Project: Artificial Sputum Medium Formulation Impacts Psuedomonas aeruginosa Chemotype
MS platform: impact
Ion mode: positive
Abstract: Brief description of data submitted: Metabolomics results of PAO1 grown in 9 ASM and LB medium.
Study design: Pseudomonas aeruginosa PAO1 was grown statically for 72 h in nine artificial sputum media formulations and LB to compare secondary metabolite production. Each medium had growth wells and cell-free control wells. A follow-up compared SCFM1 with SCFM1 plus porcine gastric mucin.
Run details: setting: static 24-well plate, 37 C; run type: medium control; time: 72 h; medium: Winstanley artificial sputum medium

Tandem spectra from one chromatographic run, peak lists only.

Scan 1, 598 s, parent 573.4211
- 123.0834 (23)
- 132.1016 (28)
- 137.0674 (25)
- 149.0596 (75)
- 169.0501 (43)
- 177.0565 (36)
- 177.0907 (36)
- 193.0871 (22)
- 195.0649 (58)
- 211.0577 (25)
- 220.0965 (29)
- 221.0454 (30)
- 223.0596 (45)
- 239.0495 (23)
- 241.0709 (118)
- 242.0710 (24)
- 247.1021 (65)
- 248.0873 (63)
- 251.0935 (27)
- 261.1704 (25)
- 303.1733 (28)
- 331.2332 (90)
- 332.2217 (34)
- 349.1725 (29)
- 359.2289 (52)
- 360.2134 (51)
- 377.2393 (40)
- 390.3056 (23)
- 460.2723 (38)
- 461.2987 (162)
- 462.2993 (56)
- 465.2527 (40)
- 512.3755 (26)
- 571.4691 (52)
- 571.8654 (28)
- 573.4229 (999)

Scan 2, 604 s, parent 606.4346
- 86.0959 (95)
- 117.0967 (66)
- 128.1182 (52)
- 132.1004 (101)
- 153.0968 (107)
- 189.1288 (50)
- 192.0640 (69)
- 192.1365 (80)
- 207.1385 (63)
- 217.1177 (57)
- 258.1495 (86)
- 276.1572 (257)
- 280.1147 (55)
- 304.1548 (82)
- 319.1952 (51)
- 322.1639 (820)
- 323.1671 (137)
- 324.1697 (56)
- 355.9315 (53)
- 363.1752 (83)
- 364.2473 (92)
- 388.2861 (58)
- 416.2033 (46)
- 434.2899 (315)
- 435.2923 (70)
- 489.3512 (86)
- 494.3069 (139)
- 523.8989 (48)
- 525.8941 (226)
- 526.8922 (188)
- 527.8969 (125)
- 543.9079 (100)
- 544.9050 (59)
- 546.4142 (75)
- 604.4447 (47)
- 606.4296 (999)

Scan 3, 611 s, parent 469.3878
- 95.0837 (51)
- 131.0942 (39)
- 161.1353 (41)
- 170.1555 (41)
- 175.1490 (50)
- 180.9912 (46)
- 193.0814 (47)
- 220.0985 (47)
- 229.1971 (48)
- 242.2158 (41)
- 252.1335 (44)
- 300.2635 (40)
- 301.1943 (42)
- 467.3694 (79)
- 467.5399 (112)
- 469.3876 (999)

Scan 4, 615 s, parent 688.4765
- 177.0931 (8)
- 216.1396 (6)
- 233.0811 (8)
- 234.1492 (8)
- 244.1336 (20)
- 251.0916 (93)
- 252.0976 (7)
- 262.1446 (27)
- 263.1503 (9)
- 280.1570 (19)
- 288.1242 (8)
- 290.1389 (38)
- 291.1448 (11)
- 305.1747 (9)
- 306.1339 (17)
- 306.1749 (7)
- 308.1494 (89)
- 309.1552 (9)
- 325.1664 (13)
- 400.2469 (8)
- 404.1995 (7)
- 433.2534 (10)
- 514.3160 (7)
- 516.3312 (42)
- 517.3340 (8)
- 576.3522 (49)
- 577.3567 (15)
- 578.3576 (6)
- 610.4757 (8)
- 626.4448 (8)
- 628.4551 (114)
- 629.4592 (53)
- 630.4677 (10)
- 632.4504 (22)
- 686.4619 (81)
- 688.4765 (999)

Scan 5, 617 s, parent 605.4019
- 161.0596 (89)
- 179.0694 (45)
- 207.0644 (106)
- 225.0758 (356)
- 226.0809 (40)
- 227.0931 (51)
- 321.1279 (30)
- 345.2899 (54)
- 379.1938 (38)
- 381.1521 (29)
- 433.2560 (116)
- 434.2619 (31)
- 489.3230 (28)
- 490.3223 (34)
- 491.3218 (93)
- 493.2791 (104)
- 494.2798 (27)
- 525.8942 (88)
- 526.8934 (48)
- 543.9109 (40)
- 545.3801 (204)
- 546.3837 (42)
- 547.3926 (37)
- 602.4362 (25)
- 603.4423 (610)
- 605.4014 (999)

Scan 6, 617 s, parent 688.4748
- 216.0972 (26)
- 216.1326 (11)
- 218.1532 (10)
- 233.0770 (18)
- 234.1490 (11)
- 244.1344 (24)
- 251.0917 (37)
- 262.1421 (22)
- 263.1508 (11)
- 272.1252 (11)
- 290.1359 (18)
- 306.1340 (10)
- 308.1491 (87)
- 309.1557 (28)
- 310.1549 (12)
- 343.1422 (11)
- 362.2002 (15)
- 400.2531 (12)
- 404.2031 (11)
- 421.2855 (41)
- 422.2880 (55)
- 423.2890 (10)
- 516.3276 (26)
- 517.3330 (19)
- 572.3996 (11)
- 573.4049 (12)
- 574.3354 (11)
- 576.3513 (36)
- 577.3543 (22)
- 610.4663 (36)
- 626.4414 (22)
- 628.4539 (116)
- 629.4667 (51)
- 632.4514 (23)
- 686.4628 (120)
- 688.4747 (999)

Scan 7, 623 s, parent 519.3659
- 99.0556 (17)
- 117.0956 (19)
- 131.0687 (16)
- 147.1114 (14)
- 177.1648 (14)
- 184.0597 (15)
- 186.0898 (14)
- 204.1060 (17)
- 223.1728 (16)
- 239.1184 (16)
- 240.1371 (42)
- 241.1408 (14)
- 247.1697 (17)
- 251.0561 (14)
- 252.0492 (26)
- 253.1784 (14)
- 258.1430 (27)
- 275.1850 (16)
- 283.2477 (20)
- 294.2073 (15)
- 295.1125 (41)
- 295.1829 (14)
- 298.3452 (16)
- 299.1095 (16)
- 306.1506 (14)
- 307.1077 (28)
- 307.1381 (17)
- 308.1158 (15)
- 310.2688 (18)
- 338.1721 (84)
- 407.2428 (168)
- 408.2486 (24)
- 462.2519 (15)
- 517.3779 (82)
- 517.4705 (21)
- 519.3651 (999)

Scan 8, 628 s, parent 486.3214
- 120.0808 (323)
- 121.0875 (60)
- 123.0806 (33)
- 146.0351 (465)
- 147.0383 (47)
- 148.0506 (42)
- 164.0458 (62)
- 164.0800 (35)
- 165.0510 (40)
- 177.0862 (33)
- 218.1248 (35)
- 244.1448 (75)
- 246.1591 (63)
- 249.1143 (40)
- 250.0990 (33)
- 250.1219 (86)
- 252.1041 (48)
- 253.1127 (39)
- 255.1216 (78)
- 262.1486 (34)
- 267.1234 (755)
- 268.1276 (99)
- 348.2215 (44)
- 365.2270 (40)
- 367.2507 (31)
- 486.3210 (999)

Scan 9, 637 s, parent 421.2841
- 121.1022 (70)
- 141.0608 (94)
- 146.9820 (199)
- 153.0524 (88)
- 191.0690 (59)
- 237.0954 (52)
- 239.0783 (79)
- 247.0862 (49)
- 251.0815 (999)
- 252.0859 (393)
- 264.1034 (49)
- 267.1102 (49)
- 274.1051 (57)
- 289.1528 (49)
- 304.1438 (57)
- 308.1528 (204)
- 309.1544 (201)
- 310.1570 (69)
- 321.1590 (459)
- 322.1584 (148)
- 350.1983 (357)
- 351.2061 (89)
- 352.2130 (54)
- 362.1236 (64)
- 363.1818 (55)
- 363.2122 (62)
- 365.2036 (82)
- 419.2862 (49)
- 421.2871 (459)

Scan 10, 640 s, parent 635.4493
- 89.0569 (20)
- 139.0357 (23)
- 151.1454 (17)
- 199.1726 (18)
- 293.1713 (18)
- 297.1666 (19)
- 391.2151 (21)
- 392.2124 (21)
- 409.1850 (21)
- 465.2466 (39)
- 467.2480 (20)
- 503.3347 (16)
- 521.3086 (141)
- 522.3164 (57)
- 523.3289 (101)
- 524.3252 (36)
- 578.3832 (18)
- 633.3326 (20)
- 633.3788 (32)
- 633.4332 (393)
- 635.4493 (999)

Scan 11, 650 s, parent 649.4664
- 109.0692 (11)
- 167.0680 (22)
- 181.0833 (10)
- 185.0807 (19)
- 190.1225 (18)
- 193.0482 (10)
- 195.0638 (79)
- 196.0685 (14)
- 213.0082 (11)
- 213.0752 (235)
- 214.0779 (12)
- 276.1644 (14)
- 286.1459 (17)
- 304.1573 (27)
- 305.1553 (25)
- 322.1634 (11)
- 350.1577 (12)
- 354.1767 (10)
- 365.1949 (12)
- 379.2357 (14)
- 425.2141 (24)
- 477.3192 (52)
- 478.3217 (25)
- 490.3534 (18)
- 518.3475 (22)
- 525.8923 (33)
- 526.8969 (22)
- 535.3241 (32)
- 536.3259 (24)
- 537.3411 (94)
- 538.3380 (25)
- 589.4397 (66)
- 590.4456 (26)
- 591.4522 (12)
- 647.4487 (201)
- 649.4619 (999)

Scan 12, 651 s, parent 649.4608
- 71.0866 (14)
- 139.0724 (19)
- 167.0713 (29)
- 195.0630 (57)
- 213.0748 (199)
- 214.0805 (28)
- 265.2740 (16)
- 286.1502 (18)
- 365.1920 (14)
- 366.2005 (18)
- 423.1978 (40)
- 425.2173 (32)
- 475.3116 (18)
- 477.3192 (56)
- 478.3167 (20)
- 525.8944 (71)
- 526.9029 (29)
- 527.8921 (16)
- 535.3227 (58)
- 536.3235 (51)
- 537.3373 (113)
- 538.3361 (27)
- 543.9103 (24)
- 561.9178 (16)
- 587.4207 (27)
- 588.4388 (13)
- 589.4391 (103)
- 590.4451 (45)
- 591.4361 (14)
- 647.4467 (311)
- 647.5336 (18)
- 649.4609 (999)

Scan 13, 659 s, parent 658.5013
- 129.1259 (9)
- 161.0573 (9)
- 179.0736 (17)
- 183.0597 (8)
- 197.0848 (9)
- 207.0643 (34)
- 225.0753 (82)
- 226.0826 (15)
- 260.1707 (19)
- 261.1639 (8)
- 325.1210 (9)
- 370.2347 (9)
- 377.1953 (18)
- 414.2382 (9)
- 416.2368 (28)
- 432.2297 (25)
- 434.2530 (36)
- 435.2561 (16)
- 489.3171 (18)
- 544.3647 (39)
- 545.3679 (14)
- 546.3743 (198)
- 547.3813 (59)
- 548.3823 (12)
- 549.3477 (14)
- 550.3391 (11)
- 601.4354 (25)
- 602.4540 (15)
- 643.7913 (9)
- 655.0809 (11)
- 656.4824 (149)
- 658.5004 (999)

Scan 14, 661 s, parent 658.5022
- 97.0338 (10)
- 179.0694 (16)
- 211.0885 (10)
- 225.0762 (113)
- 226.0810 (10)
- 304.1160 (9)
- 322.1244 (13)
- 377.1914 (16)
- 416.2455 (9)
- 417.2414 (13)
- 432.2397 (18)
- 434.2504 (44)
- 435.2533 (22)
- 489.3152 (27)
- 495.2607 (9)
- 544.3672 (15)
- 545.3672 (14)
- 546.3746 (208)
- 547.3821 (53)
- 548.3875 (17)
- 549.3458 (24)
- 601.4423 (33)
- 602.4505 (10)
- 656.4839 (51)
- 658.5007 (999)

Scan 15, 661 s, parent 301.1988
- 117.0702 (70)
- 147.0678 (48)
- 185.0779 (65)
- 213.1097 (48)
- 299.1510 (63)
- 301.1986 (999)

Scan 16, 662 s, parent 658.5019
- 105.0704 (7)
- 163.0775 (8)
- 179.0750 (7)
- 182.1896 (7)
- 207.0672 (12)
- 221.0589 (10)
- 225.0744 (21)
- 226.0793 (15)
- 227.0895 (10)
- 258.1454 (7)
- 259.1558 (7)
- 260.1636 (7)
- 306.2426 (9)
- 322.1287 (7)
- 351.1916 (8)
- 355.2783 (7)
- 362.1773 (8)
- 378.1946 (6)
- 410.3964 (6)
- 416.2415 (20)
- 417.2460 (6)
- 421.3016 (6)
- 432.2393 (6)
- 434.2532 (50)
- 435.2542 (16)
- 489.3182 (11)
- 497.1693 (7)
- 546.3765 (147)
- 547.3802 (50)
- 548.3890 (9)
- 549.2786 (6)
- 582.8982 (7)
- 600.0196 (6)
- 655.4803 (10)
- 656.4865 (36)
- 658.5019 (999)

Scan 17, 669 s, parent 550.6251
- 138.0275 (25)
- 183.0661 (42)
- 223.0946 (23)
- 268.1658 (24)
- 294.2229 (31)
- 387.1426 (37)
- 393.2594 (24)
- 533.4361 (23)
- 550.6260 (999)

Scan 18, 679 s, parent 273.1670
- 131.0902 (80)
- 172.0702 (63)
- 175.0618 (102)
- 232.0633 (178)
- 273.1668 (999)

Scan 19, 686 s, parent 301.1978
- 132.0795 (59)
- 157.0832 (63)
- 160.1331 (63)
- 165.0913 (70)
- 166.0945 (56)
- 227.1264 (52)
- 255.1568 (60)
- 299.3564 (71)
- 301.1960 (999)

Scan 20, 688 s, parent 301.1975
- 91.0587 (100)
- 117.0688 (86)
- 200.0349 (47)
- 213.1507 (49)
- 224.2367 (62)
- 255.1585 (50)
- 301.1960 (999)

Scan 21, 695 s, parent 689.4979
- 102.0901 (92)
- 102.1282 (76)
- 123.0434 (64)
- 275.1594 (74)
- 399.3875 (67)
- 433.2476 (74)
- 579.3788 (151)
- 580.3949 (77)
- 685.5348 (72)
- 687.4611 (79)
- 689.4937 (999)

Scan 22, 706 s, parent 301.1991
- 105.0303 (54)
- 130.1570 (51)
- 157.1064 (77)
- 301.1985 (999)

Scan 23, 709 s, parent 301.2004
- 91.0534 (104)
- 117.0692 (108)
- 131.0895 (54)
- 168.0128 (48)
- 179.1496 (48)
- 240.2343 (49)
- 255.1550 (82)
- 283.2660 (48)
- 301.1993 (999)

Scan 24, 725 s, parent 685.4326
- 683.4397 (5)
- 685.4329 (999)

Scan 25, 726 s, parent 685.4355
- 683.4338 (6)
- 685.4348 (999)

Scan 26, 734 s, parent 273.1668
- 144.9862 (43)
- 148.0869 (42)
- 159.0613 (44)
- 232.0600 (127)
- 273.1658 (999)

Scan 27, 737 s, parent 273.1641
- 140.0163 (85)
- 141.1011 (67)
- 151.0646 (70)
- 170.1477 (55)
- 175.0639 (54)
- 232.0576 (149)
- 232.1910 (54)
- 271.1458 (52)
- 273.1648 (999)

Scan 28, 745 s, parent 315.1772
- 120.1011 (108)
- 151.1000 (43)
- 175.0637 (87)
- 178.1592 (43)
- 187.0575 (54)
- 191.1514 (54)
- 264.1695 (65)
- 269.0997 (45)
- 315.1771 (999)

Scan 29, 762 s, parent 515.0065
- 104.9916 (488)
- 186.9945 (999)
- 268.9975 (419)

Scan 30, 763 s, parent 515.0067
- 104.9919 (492)
- 186.9951 (999)
- 268.9983 (493)

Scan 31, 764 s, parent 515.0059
- 104.9918 (554)
- 186.9943 (999)
- 268.9973 (550)
- 269.9997 (41)

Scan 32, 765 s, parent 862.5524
- 86.0955 (45)
- 146.9809 (340)
- 575.5010 (85)
- 597.4846 (198)
- 598.4865 (66)
- 721.4752 (290)
- 722.4819 (135)
- 780.5496 (999)
- 781.5523 (517)
- 782.5583 (116)

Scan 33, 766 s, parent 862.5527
- 86.0965 (44)
- 146.9811 (341)
- 575.5022 (73)
- 597.4838 (160)
- 598.4850 (81)
- 721.4754 (290)
- 722.4811 (124)
- 780.5483 (999)
- 781.5519 (479)
- 782.5580 (168)
- 783.5643 (42)
